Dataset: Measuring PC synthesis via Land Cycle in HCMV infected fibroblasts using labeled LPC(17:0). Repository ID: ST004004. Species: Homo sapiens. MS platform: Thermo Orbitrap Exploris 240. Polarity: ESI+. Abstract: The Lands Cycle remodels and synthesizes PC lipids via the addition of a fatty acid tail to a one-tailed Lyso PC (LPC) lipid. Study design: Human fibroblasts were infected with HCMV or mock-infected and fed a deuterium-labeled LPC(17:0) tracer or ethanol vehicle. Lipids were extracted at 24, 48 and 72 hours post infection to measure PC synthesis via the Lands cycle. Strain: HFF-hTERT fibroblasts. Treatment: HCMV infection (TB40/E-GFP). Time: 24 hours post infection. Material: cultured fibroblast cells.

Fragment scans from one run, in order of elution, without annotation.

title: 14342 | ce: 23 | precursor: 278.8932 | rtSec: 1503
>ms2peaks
202.0780 → 100, 127.1226 → 16, 52.0797 → 16,
266.7778 → 15, 159.1731 → 14, 80.0020 → 14
$$$$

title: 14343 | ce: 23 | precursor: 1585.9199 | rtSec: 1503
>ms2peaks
202.0782 → 100, 190.6809 → 31, 618.8585 → 29,
167.5674 → 28, 852.8733 → 28, 692.6365 → 27,
250.7629 → 27, 358.0435 → 26, 293.4307 → 26,
160.1217 → 25
$$$$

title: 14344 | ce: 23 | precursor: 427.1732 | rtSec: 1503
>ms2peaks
427.1730 → 100, 202.0778 → 91, 334.6817 → 19,
60.0305 → 16
$$$$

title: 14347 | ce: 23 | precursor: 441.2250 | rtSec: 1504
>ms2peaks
441.2245 → 100, 202.0777 → 17, 73.0861 → 5,
225.8163 → 4, 111.9472 → 4, 202.9668 → 4,
76.8808 → 4, 407.7514 → 4, 149.8607 → 4,
69.0144 → 4
$$$$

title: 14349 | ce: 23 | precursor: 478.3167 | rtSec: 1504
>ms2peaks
202.0777 → 100, 110.4568 → 16, 184.5619 → 16,
74.5832 → 15, 131.1825 → 15, 96.7547 → 14,
53.7851 → 14
$$$$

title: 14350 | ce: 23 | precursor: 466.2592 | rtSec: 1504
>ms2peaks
202.0778 → 100, 203.0830 → 30, 318.1227 → 25,
390.9446 → 25, 417.4768 → 23, 142.0485 → 23,
131.9998 → 22, 61.9852 → 22, 86.9311 → 21,
213.8591 → 20
$$$$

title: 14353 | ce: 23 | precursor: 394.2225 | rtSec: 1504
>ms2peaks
202.0777 → 100, 90.9390 → 24, 339.0519 → 24,
177.1579 → 24, 109.8678 → 23, 57.0141 → 20
$$$$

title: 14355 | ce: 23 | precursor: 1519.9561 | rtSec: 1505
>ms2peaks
202.0780 → 100, 1253.4841 → 31, 180.0388 → 28,
161.9144 → 26, 158.2636 → 26, 1010.3069 → 25,
314.9487 → 24, 341.7427 → 24
$$$$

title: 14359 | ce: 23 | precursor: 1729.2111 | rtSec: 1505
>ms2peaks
202.0773 → 100, 1258.0671 → 24, 1627.8680 → 22,
376.5111 → 22, 1459.9174 → 20, 1180.3556 → 20,
282.2324 → 19, 699.8920 → 19, 255.2492 → 19,
183.6233 → 18
$$$$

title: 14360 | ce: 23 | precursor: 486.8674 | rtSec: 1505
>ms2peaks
202.0779 → 100, 203.0838 → 31, 213.9331 → 26,
205.9372 → 24, 414.1478 → 23, 84.1126 → 21,
181.8629 → 21
$$$$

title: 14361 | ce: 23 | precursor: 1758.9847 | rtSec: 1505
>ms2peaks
202.0775 → 100, 1347.2788 → 23, 619.2490 → 22,
187.8442 → 19, 379.8091 → 18, 161.7435 → 18
$$$$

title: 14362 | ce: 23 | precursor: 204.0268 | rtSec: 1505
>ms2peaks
204.0265 → 100, 202.0777 → 81, 76.1003 → 16,
121.0774 → 14
$$$$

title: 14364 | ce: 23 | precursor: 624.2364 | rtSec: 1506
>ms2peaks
202.0779 → 100, 295.1042 → 23, 585.9463 → 22,
252.7613 → 21, 536.0329 → 20, 69.9726 → 20,
240.8350 → 20, 259.8426 → 19, 173.8643 → 19,
138.0369 → 19
$$$$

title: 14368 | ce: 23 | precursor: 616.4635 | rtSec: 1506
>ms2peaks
202.0775 → 100, 88.9782 → 24, 483.1029 → 23,
91.1054 → 22, 121.9056 → 21, 203.0849 → 21,
509.6616 → 20, 95.1138 → 20, 232.2115 → 19,
132.1492 → 18
$$$$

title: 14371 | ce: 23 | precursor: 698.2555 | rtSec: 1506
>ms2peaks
369.1217 → 100, 239.0950 → 89, 202.0780 → 87,
295.1039 → 69, 221.0845 → 69, 225.0431 → 38,
313.1140 → 36, 189.1811 → 33, 132.0597 → 28,
533.7420 → 27
$$$$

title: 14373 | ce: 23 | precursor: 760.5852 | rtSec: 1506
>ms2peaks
299.0620 → 100, 505.1034 → 63, 300.0626 → 58,
202.0775 → 58, 301.0588 → 51, 431.0873 → 47,
417.0365 → 41, 504.1090 → 41, 355.0700 → 36,
281.0519 → 36
$$$$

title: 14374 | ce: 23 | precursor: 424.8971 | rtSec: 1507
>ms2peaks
202.0780 → 100, 254.0535 → 22, 418.6784 → 21,
281.7457 → 20
$$$$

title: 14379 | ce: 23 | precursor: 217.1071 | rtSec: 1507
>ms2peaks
217.1060 → 100, 202.0777 → 79, 114.9358 → 17,
80.9372 → 16
$$$$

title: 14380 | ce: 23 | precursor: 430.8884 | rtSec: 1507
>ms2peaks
202.0773 → 100, 361.0266 → 47, 359.0294 → 27,
363.0101 → 21, 351.8926 → 20, 293.1570 → 16,
304.8181 → 16, 107.8462 → 16, 124.8811 → 15
$$$$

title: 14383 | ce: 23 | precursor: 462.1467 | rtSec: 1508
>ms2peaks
202.0782 → 100, 227.1039 → 25, 178.0159 → 22,
166.8933 → 22, 112.9393 → 21, 382.3559 → 21,
112.8900 → 19
$$$$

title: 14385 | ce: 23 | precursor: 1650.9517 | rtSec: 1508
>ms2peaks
202.0783 → 100, 203.0813 → 31, 1078.4818 → 29,
1644.1483 → 27, 167.7017 → 27, 776.8286 → 26,
1026.8768 → 26, 166.0460 → 25, 1356.7543 → 24,
226.2564 → 24
$$$$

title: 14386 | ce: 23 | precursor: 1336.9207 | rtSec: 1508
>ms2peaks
202.0783 → 100, 378.9719 → 33, 306.0191 → 31,
177.8197 → 30, 273.7432 → 30, 149.9212 → 29
$$$$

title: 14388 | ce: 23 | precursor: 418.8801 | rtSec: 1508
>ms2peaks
202.0777 → 100, 52.0502 → 20, 53.9855 → 19,
90.9768 → 18, 226.2697 → 17, 220.8198 → 17,
350.8921 → 16, 346.2775 → 16, 110.8561 → 15
$$$$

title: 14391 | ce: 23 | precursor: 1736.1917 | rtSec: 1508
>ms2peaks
202.0775 → 100, 643.6152 → 24, 397.4750 → 21,
594.0903 → 19, 214.3121 → 19
$$$$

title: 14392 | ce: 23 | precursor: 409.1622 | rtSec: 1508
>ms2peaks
202.0776 → 100, 409.1622 → 70, 79.9290 → 18,
223.1969 → 18, 68.0310 → 18, 379.6621 → 16,
398.3906 → 16, 291.0798 → 16
$$$$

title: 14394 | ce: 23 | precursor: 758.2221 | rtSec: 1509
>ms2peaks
299.0616 → 100, 429.0882 → 62, 503.1064 → 54,
415.0368 → 44, 355.0697 → 41, 359.0286 → 39,
281.0507 → 29, 239.0944 → 24, 202.0777 → 17,
221.0840 → 16
$$$$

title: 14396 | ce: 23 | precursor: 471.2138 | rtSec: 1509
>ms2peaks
471.2140 → 100, 202.0777 → 89, 106.8473 → 21,
241.0221 → 21, 447.9277 → 21, 181.8714 → 18
$$$$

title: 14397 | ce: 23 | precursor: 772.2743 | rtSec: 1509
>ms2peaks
202.0778 → 100, 369.1231 → 35, 239.0950 → 26,
116.9498 → 22, 221.0847 → 21, 424.1140 → 20,
235.9743 → 20, 138.0401 → 20, 201.0699 → 19,
269.0838 → 18
$$$$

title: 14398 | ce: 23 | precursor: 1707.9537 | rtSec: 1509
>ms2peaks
202.0780 → 100, 1293.5266 → 27, 831.2108 → 25,
309.9382 → 25, 667.2577 → 24, 641.7798 → 23,
902.1598 → 23, 170.9078 → 22, 189.2008 → 20,
298.3192 → 20
$$$$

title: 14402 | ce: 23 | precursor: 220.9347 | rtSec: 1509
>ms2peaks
90.9766 → 100, 202.0777 → 62, 107.8944 → 16,
111.8748 → 15, 81.9948 → 15, 124.0410 → 14,
59.0614 → 14, 116.0272 → 13, 106.8765 → 12
$$$$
